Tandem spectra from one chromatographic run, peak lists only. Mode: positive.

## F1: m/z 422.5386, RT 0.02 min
strong (>30%): 130.9995 149.0119
medium (5-30%): 167.0237 203.0226 415.9708

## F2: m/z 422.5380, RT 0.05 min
strong (>30%): 131.0015 149.0119 167.0235
medium (5-30%): 132.0065 221.0306 377.0206

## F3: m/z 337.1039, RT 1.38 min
strong (>30%): 147.0437
medium (5-30%): 119.0484 130.9994 139.0375 148.0483 149.0099 151.0062 337.1062
weak (<5%): 147.0151 167.0240 263.0085

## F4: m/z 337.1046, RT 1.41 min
strong (>30%): 147.0433
medium (5-30%): 119.0495 139.0342 167.0161 169.0161 337.1009
weak (<5%): 148.0470 149.0127 151.0060 215.0260

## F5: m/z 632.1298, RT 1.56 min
strong (>30%): 139.0386 307.0804 329.0626
medium (5-30%): 140.0416 169.0504 181.0490 289.0711 308.0844
weak (<5%): 151.0397 163.0388 247.0538 290.0740 307.0271 309.0845 330.0665 335.0573 363.0386 381.0535

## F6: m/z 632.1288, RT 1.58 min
strong (>30%): 139.0384 307.0809 329.0642
medium (5-30%): 140.0406 151.0380 163.0392 169.0491 181.0491 289.0673 308.0857 309.0851
weak (<5%): 290.0725 291.0829 330.0703 347.0726

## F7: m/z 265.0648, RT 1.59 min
strong (>30%): 131.0014 139.0384
medium (5-30%): 112.9939 149.0111 163.0355 167.0236 182.0233

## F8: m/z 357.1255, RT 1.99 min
strong (>30%): 195.0873
medium (5-30%): 131.0002 138.0663 149.0108 163.0385 196.0862
weak (<5%): 98.9756 112.9932 117.0327 123.0458 134.9950 135.0432 145.0278 151.0974 163.0742 164.0421 167.0209 191.0218 287.0731 325.0819 343.0903

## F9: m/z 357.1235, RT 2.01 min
strong (>30%): 195.0874
medium (5-30%): 131.0014 138.0663 149.0127 163.0402 167.0215 196.0892
weak (<5%): 135.0421 153.0068 232.0676 241.0813 299.0913 325.0852 343.0988

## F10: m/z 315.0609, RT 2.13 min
strong (>30%): 105.0330 149.0589
medium (5-30%): 102.0894 149.0110 150.0609 167.0214 193.0386 195.0860
weak (<5%): 106.0349 130.9999

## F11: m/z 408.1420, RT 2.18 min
strong (>30%): 217.0684 232.0721 241.0761 320.1075
medium (5-30%): 144.0351 153.0395 166.0444 175.0488 195.0616 195.0863 201.0690 204.0604 210.0773 214.0598 218.0715 223.0647 235.0787 269.0555 273.0516 287.0612
weak (<5%): 156.0465

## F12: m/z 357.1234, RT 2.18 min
strong (>30%): 195.0871
medium (5-30%): 131.0019 138.0655 149.0116 163.0374 167.0240 196.0905
weak (<5%): 112.9926 181.0596 232.0719 241.0721 260.0831 343.0899

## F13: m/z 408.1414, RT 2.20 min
strong (>30%): 204.0631 217.0684 232.0720 241.0769 320.1066
medium (5-30%): 138.0680 144.0353 149.0821 153.0391 166.0447 175.0495 194.0813 195.0851 196.0473 196.0905 210.0760 223.0680 235.0783 251.0286 269.0575 287.0656

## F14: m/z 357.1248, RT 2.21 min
strong (>30%): 195.0877
medium (5-30%): 131.0014 138.0655 149.0109 163.0384 167.0213 196.0894
weak (<5%): 112.9925 135.0404 139.0700 163.0751 241.0749 325.0825 343.0914

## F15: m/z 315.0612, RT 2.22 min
strong (>30%): 105.0339 149.0589
medium (5-30%): 131.0012 149.0102 150.0609 195.0887 239.0380
weak (<5%): 106.0357

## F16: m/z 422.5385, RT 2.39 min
strong (>30%): 131.0011 149.0105
medium (5-30%): 112.9924 139.0375 167.0248 221.0310 249.0303 291.9423

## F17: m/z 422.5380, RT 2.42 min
strong (>30%): 131.0016 149.0122 167.0225
medium (5-30%): 58.9636

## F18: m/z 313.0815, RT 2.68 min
strong (>30%): 105.0338 149.0109 149.0588
medium (5-30%): 102.0911 123.1132 130.9996 153.0194 167.0204 175.0278 221.0358 239.0444
weak (<5%): 150.0594

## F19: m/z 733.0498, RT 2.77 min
strong (>30%): 377.0190 622.0294 644.0090
medium (5-30%): 115.0360 131.0010 139.0411 149.0104 153.0174 167.0206 602.0297 623.0381

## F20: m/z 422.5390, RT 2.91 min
strong (>30%): 131.0005 149.0121 167.0200
medium (5-30%): 139.0344 151.0389 153.0204 247.9311 415.9782

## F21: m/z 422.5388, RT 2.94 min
strong (>30%): 131.0003 139.0381 149.0117 167.0266

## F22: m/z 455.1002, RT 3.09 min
strong (>30%): 139.0383
medium (5-30%): 123.0436 153.0163 347.0422
weak (<5%): 140.0433 147.0433 151.0354 163.0383 227.0219 303.0448 328.0754 329.0291 365.0561

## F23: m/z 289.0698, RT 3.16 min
strong (>30%): 139.0381
medium (5-30%): 123.0442 140.0411 147.0423 153.0198 161.0590 163.0389 207.0665 244.9973 263.0049
weak (<5%): 119.0489 121.0296 151.0396 164.9837 165.0504 182.9938 189.0559 201.0072 202.1094 205.0500 219.0160 226.9846 287.0493

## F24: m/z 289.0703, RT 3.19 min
strong (>30%): 139.0379
medium (5-30%): 140.0439 151.0425 153.0179 163.0394 201.0089 244.9930 263.0075
weak (<5%): 119.0480 121.0291 123.0465 141.0416 147.0426 159.0412 161.0610 164.9881 170.9952 179.0710 182.9949 205.0506 218.9987 219.0212 226.9854 243.0163 289.0716

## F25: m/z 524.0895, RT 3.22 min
strong (>30%): 139.0382 289.0717
medium (5-30%): 140.0412 149.0125 153.0181 163.0402 179.0733 205.0471 213.0049 226.9856 231.0171 244.9972 255.0135 290.0730 303.0014 319.0370 345.0269 347.0085 363.0427 365.0168 377.0127 381.0476 407.0259 481.0748 482.0808 515.0488
weak (<5%): 327.0175 383.0260

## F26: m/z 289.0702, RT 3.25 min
strong (>30%): 139.0386
medium (5-30%): 140.0431 151.0394 153.0180 163.0377 201.0069 205.0496 226.9847 244.9945 263.0060
weak (<5%): 111.0055 121.0285 123.0409 138.9995 146.9759 164.9850 177.0495 179.0670 182.9947 208.9724 219.0148 247.0597 289.0724

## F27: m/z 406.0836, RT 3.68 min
strong (>30%): 303.0496
medium (5-30%): 201.0062 219.0165 237.0254 261.0339 304.0541 377.0179 395.0322
weak (<5%): 98.9769 127.0406 128.9830 143.0006 158.9989 170.9965 185.0129 189.0051 198.0152 203.0217 207.0149 238.0278 253.0400 255.0379 305.0509 325.0487 340.9979 359.0105 378.0183

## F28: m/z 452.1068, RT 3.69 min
strong (>30%): 303.0506
medium (5-30%): 201.0046 219.0185 237.0274 255.0577 261.0281 287.0483 289.0677 304.0544 305.0553 319.0455 325.0573 365.0742 377.0174 383.0875 395.0262
weak (<5%): 97.0274 189.0079 191.0341 192.0463 203.0184 231.0196 243.0205 270.0363 279.0335 291.0314 347.0614 406.0923

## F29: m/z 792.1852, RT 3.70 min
strong (>30%): 303.0499 493.1539
medium (5-30%): 139.0377 145.0521 153.0170 304.0463 317.1028 325.0578 331.1017 347.0638 383.0841 449.0921 465.1037 491.1106 494.1525

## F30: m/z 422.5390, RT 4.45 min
strong (>30%): 131.0009 139.0390 149.0107
medium (5-30%): 98.9717

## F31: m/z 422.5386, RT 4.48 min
strong (>30%): 131.0007 149.0114 167.0229
medium (5-30%): 128.1188 139.0378 203.0209

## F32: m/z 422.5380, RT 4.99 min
strong (>30%): 130.9997 149.0102
medium (5-30%): 98.9749 167.0248 351.9564 393.9717

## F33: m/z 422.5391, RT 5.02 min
strong (>30%): 131.0021 149.0115 167.0231
medium (5-30%): 112.9865 331.9560

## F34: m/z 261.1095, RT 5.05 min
strong (>30%): 131.0010 149.0124 167.0222
medium (5-30%): 150.0148
weak (<5%): 98.9764

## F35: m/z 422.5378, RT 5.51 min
strong (>30%): 131.0011 149.0120 167.0215
medium (5-30%): 102.0921 393.9691

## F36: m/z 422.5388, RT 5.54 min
strong (>30%): 131.0006 149.0108 167.0235
medium (5-30%): 289.9363 297.9890 331.9537 393.9719 415.9719

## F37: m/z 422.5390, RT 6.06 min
strong (>30%): 131.0016 149.0120 167.0246
medium (5-30%): 297.9937

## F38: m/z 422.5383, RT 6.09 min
strong (>30%): 98.9750 131.0008 149.0107 167.0212
medium (5-30%): 137.0121 287.9559 393.9648

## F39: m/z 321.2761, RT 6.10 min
strong (>30%): 209.1508
medium (5-30%): 139.0726 210.1530 321.2744
weak (<5%): 127.0718

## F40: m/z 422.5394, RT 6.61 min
strong (>30%): 131.0021 149.0104 167.0220
medium (5-30%): 98.9727 112.9938 134.9918 288.9910 351.9614 393.9666 415.9729

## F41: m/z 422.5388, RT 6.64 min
strong (>30%): 131.0005 149.0133 167.0207
medium (5-30%): 56.9676 98.9756 112.9904 116.9869 134.9944 331.9458 373.9659 393.9585 413.9726

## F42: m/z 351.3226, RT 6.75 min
strong (>30%): 127.0727 239.1969
medium (5-30%): 149.0125 240.2012 351.3216
weak (<5%): 99.0466 184.9870 223.0461

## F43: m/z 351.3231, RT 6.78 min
strong (>30%): 127.0715 239.1995
medium (5-30%): 130.9951 149.0128 167.0232 240.1969 351.3250

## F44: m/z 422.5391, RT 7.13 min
strong (>30%): 130.9994 149.0122 167.0229
medium (5-30%): 98.9752 112.9893 154.0054 331.9564

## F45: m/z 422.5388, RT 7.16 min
strong (>30%): 131.0007 149.0104 167.0221
medium (5-30%): 112.9900 393.9710

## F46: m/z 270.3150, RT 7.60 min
strong (>30%): 270.3155
medium (5-30%): 105.0327 130.9995 149.0097 157.0100 167.0239 177.0061 215.0228

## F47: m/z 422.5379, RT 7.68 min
strong (>30%): 131.0015 149.0117 420.2774
medium (5-30%): 112.9919 116.9813 167.0212 203.0507 223.0484 393.9754 415.9807

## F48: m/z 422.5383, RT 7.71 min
strong (>30%): 98.9742 131.0014 149.0092 167.0215 420.2776
medium (5-30%): 393.9773

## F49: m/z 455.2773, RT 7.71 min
strong (>30%): 455.2764
weak (<5%): 455.1981

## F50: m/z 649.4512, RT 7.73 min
strong (>30%): 649.4502
medium (5-30%): 337.1048
weak (<5%): 133.0817 338.1046

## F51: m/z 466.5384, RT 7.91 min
strong (>30%): 466.5335
weak (<5%): 189.0023

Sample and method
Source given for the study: food fermentation metagenome
Acquired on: maXis
Preparation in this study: Ethanol extraction of fermented liquids; C18 reversed-phase UHPLC, Bruker maXis Impact, positive polarity LC-MS/MS.
This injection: setting: beverage; material: beverage_nondairy_fermented_tea_unflavored; food ontology: kombucha; method: C18 RP-UHPLC, positive mode, maXis Impact; extract: ethanol
Dataset: GFOP - Food - Plate3 fermentedLQ
